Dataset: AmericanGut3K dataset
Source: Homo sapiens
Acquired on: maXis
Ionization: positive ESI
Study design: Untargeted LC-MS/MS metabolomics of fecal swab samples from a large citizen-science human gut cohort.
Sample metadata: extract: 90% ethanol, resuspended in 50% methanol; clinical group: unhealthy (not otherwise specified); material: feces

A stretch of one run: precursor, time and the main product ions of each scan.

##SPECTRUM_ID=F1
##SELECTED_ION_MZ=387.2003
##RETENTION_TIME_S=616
m/e | Relative intensity
:--- | :---
387.197 | 1.00
385.253 | 0.37
341.187 | 0.18
221.046 | 0.08
385.099 | 0.07
287.148 | 0.06
248.203 | 0.05
82.941 | 0.05
158.964 | 0.05
385.185 | 0.05
83.084 | 0.04
END

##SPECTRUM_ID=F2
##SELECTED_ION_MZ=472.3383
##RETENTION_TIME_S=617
m/e | Relative intensity
:--- | :---
472.336 | 1.00
469.475 | 0.55
98.981 | 0.34
173.143 | 0.34
452.325 | 0.24
470.324 | 0.23
427.261 | 0.22
464.888 | 0.21
470.499 | 0.21
END

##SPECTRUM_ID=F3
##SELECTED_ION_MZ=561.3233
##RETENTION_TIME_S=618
m/e | Relative intensity
:--- | :---
561.329 | 1.00
559.382 | 0.76
559.517 | 0.17
515.327 | 0.13
310.309 | 0.09
495.306 | 0.07
473.267 | 0.05
479.315 | 0.05
516.327 | 0.05
184.884 | 0.05
518.741 | 0.05
559.304 | 0.05
457.281 | 0.04
520.886 | 0.04
282.277 | 0.04
88.891 | 0.04
516.270 | 0.04
531.352 | 0.04
175.137 | 0.03
354.892 | 0.03
124.080 | 0.03
239.222 | 0.03
END

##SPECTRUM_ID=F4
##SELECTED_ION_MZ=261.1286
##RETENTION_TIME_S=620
m/e | Relative intensity
:--- | :---
261.127 | 1.00
230.873 | 0.08
206.114 | 0.08
204.026 | 0.04
END

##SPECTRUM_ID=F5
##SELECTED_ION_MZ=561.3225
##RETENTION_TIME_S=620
m/e | Relative intensity
:--- | :---
561.322 | 1.00
559.379 | 0.73
559.509 | 0.30
515.313 | 0.11
559.308 | 0.10
124.086 | 0.08
516.323 | 0.06
369.258 | 0.05
517.095 | 0.05
99.080 | 0.05
175.130 | 0.05
459.096 | 0.05
474.929 | 0.05
541.399 | 0.05
327.217 | 0.05
498.970 | 0.04
469.314 | 0.04
457.268 | 0.04
205.044 | 0.04
311.112 | 0.04
358.221 | 0.03
282.264 | 0.03
END

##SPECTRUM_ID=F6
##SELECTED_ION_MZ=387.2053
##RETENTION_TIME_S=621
m/e | Relative intensity
:--- | :---
341.188 | 1.00
385.254 | 0.81
341.221 | 0.47
366.215 | 0.36
80.948 | 0.34
191.175 | 0.30
229.196 | 0.24
342.148 | 0.24
367.226 | 0.24
368.399 | 0.22
184.887 | 0.21
216.900 | 0.20
250.948 | 0.20
201.043 | 0.16
289.153 | 0.14
347.011 | 0.14
END

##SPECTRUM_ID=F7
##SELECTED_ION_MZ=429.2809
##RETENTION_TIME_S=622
m/e | Relative intensity
:--- | :---
427.302 | 1.00
429.285 | 0.81
205.115 | 0.07
173.015 | 0.07
199.072 | 0.07
165.089 | 0.06
80.946 | 0.06
367.353 | 0.06
427.203 | 0.06
215.125 | 0.05
353.139 | 0.05
415.220 | 0.05
257.225 | 0.05
359.132 | 0.05
END

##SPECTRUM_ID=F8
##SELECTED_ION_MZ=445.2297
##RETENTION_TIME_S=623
m/e | Relative intensity
:--- | :---
443.297 | 1.00
399.235 | 0.86
275.228 | 0.48
400.234 | 0.43
390.706 | 0.34
399.136 | 0.30
309.990 | 0.29
319.049 | 0.27
118.092 | 0.26
151.146 | 0.26
184.940 | 0.21
443.215 | 0.21
313.001 | 0.20
403.379 | 0.18
443.021 | 0.18
371.227 | 0.16
END

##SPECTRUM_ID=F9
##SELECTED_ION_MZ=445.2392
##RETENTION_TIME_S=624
m/e | Relative intensity
:--- | :---
445.238 | 1.00
443.292 | 0.11
443.331 | 0.09
399.248 | 0.07
390.716 | 0.06
310.824 | 0.05
164.148 | 0.05
127.072 | 0.05
353.675 | 0.03
443.168 | 0.03
346.103 | 0.03
242.099 | 0.03
339.136 | 0.03
379.992 | 0.03
219.177 | 0.02
308.963 | 0.02
398.236 | 0.02
428.134 | 0.02
400.232 | 0.02
261.117 | 0.02
341.183 | 0.02
378.065 | 0.02
END

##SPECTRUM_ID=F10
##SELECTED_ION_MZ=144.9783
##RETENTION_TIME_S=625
m/e | Relative intensity
:--- | :---
121.964 | 1.00
131.960 | 0.44
144.980 | 0.23
122.958 | 0.03
END

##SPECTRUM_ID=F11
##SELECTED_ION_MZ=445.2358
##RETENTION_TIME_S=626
m/e | Relative intensity
:--- | :---
445.238 | 1.00
443.324 | 0.19
399.230 | 0.14
400.229 | 0.08
443.383 | 0.07
183.064 | 0.05
185.884 | 0.04
188.035 | 0.04
357.197 | 0.04
243.114 | 0.04
369.165 | 0.04
443.233 | 0.04
403.185 | 0.04
226.117 | 0.03
314.984 | 0.03
368.350 | 0.03
385.010 | 0.03
443.284 | 0.03
442.315 | 0.03
341.192 | 0.02
END

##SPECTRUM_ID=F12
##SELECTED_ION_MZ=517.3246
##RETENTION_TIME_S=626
m/e | Relative intensity
:--- | :---
515.353 | 1.00
479.327 | 0.14
515.405 | 0.12
514.352 | 0.05
449.200 | 0.05
458.436 | 0.05
469.287 | 0.05
515.208 | 0.05
509.929 | 0.05
124.941 | 0.05
138.909 | 0.04
184.975 | 0.04
515.001 | 0.04
195.084 | 0.04
286.985 | 0.04
450.314 | 0.04
391.301 | 0.03
382.724 | 0.03
431.859 | 0.03
470.305 | 0.03
471.303 | 0.03
END

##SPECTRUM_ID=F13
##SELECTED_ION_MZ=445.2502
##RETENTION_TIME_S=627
m/e | Relative intensity
:--- | :---
445.246 | 1.00
443.338 | 0.27
399.230 | 0.18
443.300 | 0.16
443.008 | 0.11
205.129 | 0.11
142.982 | 0.08
401.245 | 0.08
140.972 | 0.07
185.060 | 0.06
385.178 | 0.06
249.182 | 0.05
264.052 | 0.05
283.154 | 0.05
404.202 | 0.05
END

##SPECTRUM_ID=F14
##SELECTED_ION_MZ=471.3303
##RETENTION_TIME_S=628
m/e | Relative intensity
:--- | :---
471.326 | 1.00
468.281 | 0.11
468.349 | 0.10
87.045 | 0.07
170.087 | 0.07
355.006 | 0.07
390.908 | 0.06
469.452 | 0.06
405.163 | 0.06
409.163 | 0.06
107.964 | 0.06
133.081 | 0.06
348.211 | 0.05
468.414 | 0.05
343.214 | 0.05
469.238 | 0.04
247.069 | 0.04
301.070 | 0.04
403.314 | 0.04
469.396 | 0.04
450.370 | 0.04
469.270 | 0.04
END

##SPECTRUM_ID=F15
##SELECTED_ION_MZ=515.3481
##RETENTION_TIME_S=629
m/e | Relative intensity
:--- | :---
515.353 | 1.00
513.407 | 0.10
513.371 | 0.07
179.179 | 0.06
457.369 | 0.05
216.922 | 0.05
283.270 | 0.05
512.510 | 0.05
411.273 | 0.05
436.126 | 0.05
284.264 | 0.04
512.261 | 0.04
512.329 | 0.04
166.073 | 0.04
229.210 | 0.04
256.264 | 0.04
340.290 | 0.04
512.386 | 0.04
400.010 | 0.04
379.144 | 0.03
430.436 | 0.03
512.627 | 0.03
END

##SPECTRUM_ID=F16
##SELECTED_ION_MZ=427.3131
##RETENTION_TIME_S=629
m/e | Relative intensity
:--- | :---
90.975 | 1.00
133.076 | 0.81
386.946 | 0.68
425.282 | 0.60
425.214 | 0.57
163.110 | 0.55
178.090 | 0.55
192.182 | 0.53
195.095 | 0.51
380.301 | 0.51
354.324 | 0.47
424.496 | 0.43
END

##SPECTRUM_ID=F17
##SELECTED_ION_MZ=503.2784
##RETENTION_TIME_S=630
m/e | Relative intensity
:--- | :---
503.280 | 1.00
501.335 | 0.10
457.275 | 0.07
411.269 | 0.05
375.259 | 0.05
399.232 | 0.04
463.256 | 0.04
458.283 | 0.03
160.972 | 0.03
159.890 | 0.03
323.251 | 0.03
340.987 | 0.03
239.083 | 0.03
435.226 | 0.03
380.889 | 0.02
400.243 | 0.02
501.290 | 0.02
147.116 | 0.02
END
